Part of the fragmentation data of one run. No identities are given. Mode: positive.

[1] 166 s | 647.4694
**INTENSE (30-100%)** 647.4693
**MODERATE (5-30%)** 124.0796 146.9176 159.9950 168.0389 229.0237 257.1047 268.2770 284.8097 302.1614 319.2194 324.8483 349.0876 366.2361 377.2235 408.8981 449.8323 468.8878 509.2022 589.4250 612.0840 645.4113

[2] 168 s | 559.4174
**INTENSE (30-100%)** 302.2141 559.4178
**MODERATE (5-30%)** 95.0829 133.1037 235.9039 281.1218 285.8205 286.9575 301.1707 301.2108 303.2229 310.1855 332.2562 335.1102 362.0412 364.0219 367.2223 413.2914 417.1921 438.0847 484.8617 520.3193

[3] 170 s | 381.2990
**INTENSE (30-100%)** 128.1068 135.1193 149.1344 153.1271 170.1608 180.1872 205.0160 212.1989 212.2453 214.2539 219.2173 243.9370 263.2943 279.8479 281.8767 316.9627 320.3478 321.3150 325.1832 338.3419 339.2547 381.2980

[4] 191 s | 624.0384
**INTENSE (30-100%)** 622.0341
**MODERATE (5-30%)** 540.0103
**FAINT (0-5%)** 393.9731 475.9956 477.9927 558.0203

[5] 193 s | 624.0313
**INTENSE (30-100%)** 622.0285
**MODERATE (5-30%)** 477.9876 540.0046
**FAINT (0-5%)** 393.9695 558.0134

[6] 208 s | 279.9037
**INTENSE (30-100%)** 149.0230 189.8738
**MODERATE (5-30%)** 83.0388 103.0564 117.0736 122.0341 134.0959 169.0890 172.8629 173.8653 175.8656 197.1256 199.8701 202.0709 204.8609 208.8852 217.8697 218.8708 219.9077 221.1032 235.8784 238.8550

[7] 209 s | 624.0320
**INTENSE (30-100%)** 622.0287
**MODERATE (5-30%)** 477.9875 540.0052
**FAINT (0-5%)** 393.9681 455.9872 475.9912 558.0148

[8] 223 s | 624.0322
**INTENSE (30-100%)** 622.0291
**MODERATE (5-30%)** 540.0050
**FAINT (0-5%)** 477.9877 558.0146

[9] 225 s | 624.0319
**INTENSE (30-100%)** 622.0285
**MODERATE (5-30%)** 540.0048
**FAINT (0-5%)** 393.9686 477.9879 558.0151

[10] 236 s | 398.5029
**INTENSE (30-100%)** 115.9601
**MODERATE (5-30%)** 113.9630 119.9558 131.9747 133.9704 149.9441 210.9180 228.9722 247.9297 290.9208 295.9723 305.9815 311.9516 313.9391 316.9369 326.9902 331.9496 352.9427 353.9519 373.9618 374.0113 395.9684

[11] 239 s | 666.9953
**INTENSE (30-100%)** 622.0314
**MODERATE (5-30%)** 151.0783 157.0314 161.0068 187.0702 187.1491 212.1392 285.9370 298.8248 439.3819 467.7677 468.9248 478.9926 506.6066 515.9644 521.1835 540.0004 558.0039 558.4623 569.1528 623.0375 641.0934

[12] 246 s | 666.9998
**INTENSE (30-100%)** 622.0259
**MODERATE (5-30%)** 170.9444 206.9341 232.9279 331.9577 338.9038 371.9645 411.6747 415.9812 419.3041 419.3530 469.8248 485.8448 540.0039 554.8323 562.9620 565.5969 602.0325 619.1987 623.0261 623.1174 625.4418

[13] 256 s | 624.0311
**INTENSE (30-100%)** 622.0285
**MODERATE (5-30%)** 540.0038
**FAINT (0-5%)** 475.9908 477.9868 558.0135

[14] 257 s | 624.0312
**INTENSE (30-100%)** 622.0289
**MODERATE (5-30%)** 540.0036
**FAINT (0-5%)** 393.9691 477.9872 558.0129

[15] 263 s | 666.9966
**INTENSE (30-100%)** 622.0253
**MODERATE (5-30%)** 365.8353 519.9951 540.0015 564.4485 581.9922 602.0167 623.0291
**FAINT (0-5%)** 150.9317 201.1222 277.1552 316.8891 442.8677 514.2363 558.0209 570.6901 574.1570 602.1002 612.6326 618.2542 627.4865 645.6259

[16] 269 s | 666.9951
**INTENSE (30-100%)** 622.0254
**MODERATE (5-30%)** 186.9641 291.9340 393.9579 520.0034 540.0082 542.8177 602.0212 623.0303
**FAINT (0-5%)** 152.0595 167.9969 183.0088 316.8783 318.7955 388.2111 427.7553 455.9896 462.1053 483.2279 538.0350 566.9209 622.1563

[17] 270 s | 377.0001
**INTENSE (30-100%)** 115.9578 133.9689 335.1646
**MODERATE (5-30%)** 113.9627 157.9703 168.9696 178.9801 226.8897 229.9267 243.9333 247.9286 266.9568 267.9427 269.9345 287.9465 296.9376 316.9828 332.1602 335.9386 338.1843 355.1910 371.9649

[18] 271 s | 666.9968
**INTENSE (30-100%)** 622.0259
**MODERATE (5-30%)** 161.1277 282.8860 306.0388 352.9404 373.9588 416.9422 477.9817 483.0792 507.9584 540.0043 586.6602 590.6245 601.1929 602.0211 620.8116 623.0298 626.9771 646.9999
**FAINT (0-5%)** 134.0012 226.1588 510.6137

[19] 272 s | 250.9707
**INTENSE (30-100%)** 115.9595 133.9705
**MODERATE (5-30%)** 99.9865 113.9620 113.9903 117.9654 121.0248 134.9712 144.8667 150.9145 151.9747 160.0194 162.8963 165.0752 167.9351 170.9287 174.8961 184.9295 184.9608 185.9299 208.9487 224.9885

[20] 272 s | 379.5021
**INTENSE (30-100%)** 113.9625 115.9589 133.9680 373.9648
**MODERATE (5-30%)** 168.0010 210.9190 222.8994 229.9219 243.9372 246.9169 247.9301 265.9413 269.9331 271.9313 309.9473 313.2008 313.9447 329.9541 331.2208 332.9489 337.1816 355.1898

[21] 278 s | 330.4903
**INTENSE (30-100%)** 172.8622 190.8721 200.8657 208.8822 209.8801 226.8936 246.8619
**MODERATE (5-30%)** 107.0574 132.9586 166.9474 180.8846 192.9445 197.8863 202.8725 216.8786 220.8761 225.8960 236.8781 254.8875 264.8716 282.8787 311.8807

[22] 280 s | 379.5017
**INTENSE (30-100%)** 115.9588 204.8898 355.1953
**MODERATE (5-30%)** 113.9627 183.0115 222.8983 240.9127 243.0631 247.9309 272.9419 274.9290 296.9342 311.9451 313.2022 331.9454 335.1668 337.1736 351.9573 353.9576 371.9685 373.9621 375.9563

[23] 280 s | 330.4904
**INTENSE (30-100%)** 172.8612 190.8717 208.8835 226.8905
**MODERATE (5-30%)** 119.0886 134.9694 144.8680 152.9467 164.8684 165.8627 171.8629 174.8596 196.9520 197.8877 201.8633 202.8704 210.8757 218.8672 236.8812 246.8604 254.8873 264.8778

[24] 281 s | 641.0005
**INTENSE (30-100%)** 602.0201
**MODERATE (5-30%)** 174.9568 206.8624 246.9116 296.9855 314.8821 393.9895 418.3111 423.1548 463.7602 479.3030 519.9991 521.9932 536.9379 537.5231 546.1617 562.9567 581.3424 582.0117 601.6071 617.9472 622.0404

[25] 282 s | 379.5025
**INTENSE (30-100%)** 115.9596 133.9696 247.9273
**MODERATE (5-30%)** 131.9733 132.9265 151.0219 169.0031 176.8927 185.9461 212.9851 243.9359 248.9209 269.9345 290.9290 313.2010 331.9496 334.1475 335.1665 336.1608 337.1911 353.9531 373.9631

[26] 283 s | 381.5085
**INTENSE (30-100%)** 115.9585 331.9515
**MODERATE (5-30%)** 116.9593 133.9691 204.8944 204.9504 204.9731 205.8944 212.9736 244.8575 244.9244 247.9348 269.9329 271.9326 290.9202 295.1921 295.9811 313.2011 316.9815 333.9438 355.9502 373.9683

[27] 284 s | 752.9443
**INTENSE (30-100%)** 602.0166 622.0195 711.9269 729.9319
**MODERATE (5-30%)** 261.2219 451.9322 465.9149 477.9780 519.9949 540.0051 540.9948 542.1555 591.5862 623.0345 689.9360 691.8958 691.9289 709.9217 712.9367 713.9187 731.9260 747.9493

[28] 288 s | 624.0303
**INTENSE (30-100%)** 622.0283
**MODERATE (5-30%)** 477.9871 540.0034
**FAINT (0-5%)** 558.0129

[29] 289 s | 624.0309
**INTENSE (30-100%)** 622.0286
**MODERATE (5-30%)** 540.0037
**FAINT (0-5%)** 475.9917 477.9879 558.0131

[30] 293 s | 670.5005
**INTENSE (30-100%)** 602.0175 622.0277
**MODERATE (5-30%)** 164.9629 204.9657 247.9717 313.1106 373.9650 386.7820 393.9583 454.8105 455.9808 457.9755 477.9847 520.0010 526.0957 540.0016 540.1212 558.0254 582.0158 603.0212 622.1499 623.0293

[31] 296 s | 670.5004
**INTENSE (30-100%)** 477.9820 540.0027 602.0168 622.0217
**MODERATE (5-30%)** 152.0522 167.9366 277.8008 311.2738 351.9504 359.0539 369.7695 372.9527 518.0089 520.0011 541.0016 547.4869 562.0709 623.0299 629.9387 635.9398 639.4786 656.9708

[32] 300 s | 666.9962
**INTENSE (30-100%)** 622.0256
**MODERATE (5-30%)** 455.9835 464.7328 477.9839 519.9930 540.0051 558.0113 602.0172 623.0314 624.0330
**FAINT (0-5%)** 297.9388 348.9116 373.9629 393.8280 395.9017 450.8302 452.7653 476.0446 555.2161 563.7025 568.4792 576.3405

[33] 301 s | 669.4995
**INTENSE (30-100%)** 622.0235
**MODERATE (5-30%)** 228.9746 331.9427 393.9744 399.9343 415.9633 455.9867 477.9879 478.9814 511.7510 512.9388 532.7642 535.1849 537.5926 540.0040 540.0644 541.0078 602.0233 622.1132 623.0274 624.0300 657.0247

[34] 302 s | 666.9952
**INTENSE (30-100%)** 622.0252
**MODERATE (5-30%)** 247.0930 269.9389 393.9640 475.9844 477.9924 540.0026 602.0162 623.0294
**FAINT (0-5%)** 185.9463 263.9567 271.1617 309.7921 319.2572 352.9929 374.9322 413.9698 493.9911 515.3006 519.9907 621.6692 657.9880

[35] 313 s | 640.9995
**INTENSE (30-100%)** 602.0201 603.0240
**MODERATE (5-30%)** 136.0616 250.0608 258.0351 284.7783 291.9239 313.2021 393.9686 408.3659 435.9882 440.8703 455.9798 501.7591 518.0024 538.0081 540.0056 582.0096 600.8959 602.0952 604.0221 637.9531

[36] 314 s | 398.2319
**INTENSE (30-100%)** 115.9593 133.9695
**MODERATE (5-30%)** 113.9620 140.9979 185.9517 204.9733 212.9100 229.9184 232.9227 245.9375 247.9314 271.9444 285.9518 295.9765 311.9392 313.2114 316.9790 337.2025 351.9517 355.9493 373.9655 393.9632

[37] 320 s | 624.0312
**INTENSE (30-100%)** 622.0285
**MODERATE (5-30%)** 477.9868 540.0040
**FAINT (0-5%)** 558.0129

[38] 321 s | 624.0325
**INTENSE (30-100%)** 622.0292
**MODERATE (5-30%)** 540.0045
**FAINT (0-5%)** 393.9688 475.9908 477.9877 558.0148

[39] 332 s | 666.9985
**INTENSE (30-100%)** 622.0269
**MODERATE (5-30%)** 165.1009 248.8930 326.1668 329.1604 370.2093 378.8221 516.8361 539.9948 558.0154 602.0186 602.0856 603.0160 623.0289 624.1230 645.7825
**FAINT (0-5%)** 285.0099 314.1598 425.8337 453.1800 477.9810 504.1666

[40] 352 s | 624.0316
**INTENSE (30-100%)** 622.0294
**MODERATE (5-30%)** 540.0045
**FAINT (0-5%)** 393.9698 475.9922 477.9868 558.0148

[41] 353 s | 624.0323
**INTENSE (30-100%)** 622.0290
**MODERATE (5-30%)** 540.0046
**FAINT (0-5%)** 475.9920 477.9872 558.0145

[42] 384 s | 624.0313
**INTENSE (30-100%)** 622.0282
**MODERATE (5-30%)** 540.0040
**FAINT (0-5%)** 393.9691 475.9916 477.9864 558.0135

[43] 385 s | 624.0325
**INTENSE (30-100%)** 622.0287
**MODERATE (5-30%)** 477.9875 540.0040
**FAINT (0-5%)** 558.0139

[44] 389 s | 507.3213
**INTENSE (30-100%)** 507.3212
**MODERATE (5-30%)** 127.0339 167.0799 184.9461 185.0056 201.1010 214.0993 221.9473 230.1111 248.1517 252.7918 277.9314 285.7600 289.0828 301.1393 317.1240 341.2069 350.9655 381.1830 453.3122 467.3019 468.8611

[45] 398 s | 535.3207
**INTENSE (30-100%)** 535.3218
**MODERATE (5-30%)** 172.9411 243.0851 292.0363 307.1531 314.1494 335.0034 339.1749 341.0518 354.1669 362.1117 373.0337 378.0725 399.1877 400.8217 405.9038 421.0646 430.0365 449.2260 450.1177 532.3703 533.3597

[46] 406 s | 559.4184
**INTENSE (30-100%)** 559.4208
**MODERATE (5-30%)** 115.9672 131.0892 135.9701 146.0187 163.9065 175.0321 197.0626 202.8924 203.8705 217.8887 229.0758 229.9913 234.0012 247.2107 278.8976 310.7366 317.0192 377.7273 407.2375 410.7671 415.0284

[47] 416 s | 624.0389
**INTENSE (30-100%)** 622.0366
**MODERATE (5-30%)** 477.9942 540.0114
**FAINT (0-5%)** 393.9747 558.0210

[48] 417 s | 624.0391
**INTENSE (30-100%)** 622.0366
**MODERATE (5-30%)** 540.0114
**FAINT (0-5%)** 393.9747 455.9913 475.9971 477.9941 558.0205

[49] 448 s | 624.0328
**INTENSE (30-100%)** 622.0286
**MODERATE (5-30%)** 477.9873 540.0043 558.0141
**FAINT (0-5%)** 393.9678

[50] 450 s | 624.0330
**INTENSE (30-100%)** 622.0294
**MODERATE (5-30%)** 477.9884 540.0052
**FAINT (0-5%)** 393.9697 475.9919 558.0152

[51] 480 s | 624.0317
**INTENSE (30-100%)** 622.0286
**MODERATE (5-30%)** 540.0046
**FAINT (0-5%)** 393.9688 477.9871 558.0146

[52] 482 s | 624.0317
**INTENSE (30-100%)** 622.0287
**MODERATE (5-30%)** 540.0046
**FAINT (0-5%)** 393.9695 477.9875 558.0143

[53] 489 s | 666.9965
**INTENSE (30-100%)** 622.0256
**MODERATE (5-30%)** 129.0162 144.0759 157.9993 217.1597 240.8771 272.9224 374.9746 380.8753 393.9570 497.4450 500.2598 517.2880 517.7085 529.8731 540.0064 571.4976 602.0306 616.9550 621.3570 623.0364 659.9883

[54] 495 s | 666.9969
**INTENSE (30-100%)** 622.0262
**MODERATE (5-30%)** 161.0042 222.9479 245.9450 261.9293 274.8237 374.4474 403.2644 422.2193 435.8221 475.9974 477.9831 494.8680 495.8324 499.9974 517.9888 520.2079 540.0029 554.3826 602.0184 623.0271 624.0287

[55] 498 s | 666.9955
**INTENSE (30-100%)** 622.0243
**MODERATE (5-30%)** 393.9796 475.9843 483.9142 539.9971 549.3021 599.6295 602.0189 623.0290 624.0334 638.9758
**FAINT (0-5%)** 125.0330 159.1055 182.0367 254.9220 319.9465 448.3939 582.0043 586.7037 588.8241 655.9475 662.3341

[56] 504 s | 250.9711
**INTENSE (30-100%)** 115.9590 133.9687
**MODERATE (5-30%)** 99.9866 109.0409 113.9634 116.9629 131.9695 139.9824 148.0758 160.9133 165.9088 170.9572 186.8770 203.9361 208.8743 210.1057 211.9855
**FAINT (0-5%)** 104.1061 149.1129 157.0113 194.9569 211.8438

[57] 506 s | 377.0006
**INTENSE (30-100%)** 115.9590 133.9696 229.9170 313.2106 333.1508 335.1622
**MODERATE (5-30%)** 113.9637 125.9883 204.9721 212.9147 247.9315 252.9324 268.9207 287.9446 298.9736 311.9454 316.9843 331.1491 331.9511 337.1768 350.9386 353.9555

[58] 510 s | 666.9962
**INTENSE (30-100%)** 622.0244
**MODERATE (5-30%)** 540.0057 541.0008 622.1416 623.0328
**FAINT (0-5%)** 132.9792 152.0546 167.0167 197.1501 223.9253 334.9119 450.0073 456.1211 458.9063 477.9826 485.1227 507.5997 542.0398 582.0056 602.0231 620.3016 624.0209

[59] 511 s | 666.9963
**INTENSE (30-100%)** 622.0251
**MODERATE (5-30%)** 125.9916 152.0570 331.9542 393.9659 455.9785 540.0029 623.0241 624.0223
**FAINT (0-5%)** 110.9254 332.2254 384.2575 388.1992 426.4160 448.7616 477.7986 496.0093 502.8146 505.7026 535.6307 558.0202 582.6373

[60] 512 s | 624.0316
**INTENSE (30-100%)** 622.0286
**MODERATE (5-30%)** 477.9862 540.0043
**FAINT (0-5%)** 393.9695 558.0144

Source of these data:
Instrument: maXis
Sample: run type: blank; method: aqueous extract, maXis
Study: Human dataset
Accession: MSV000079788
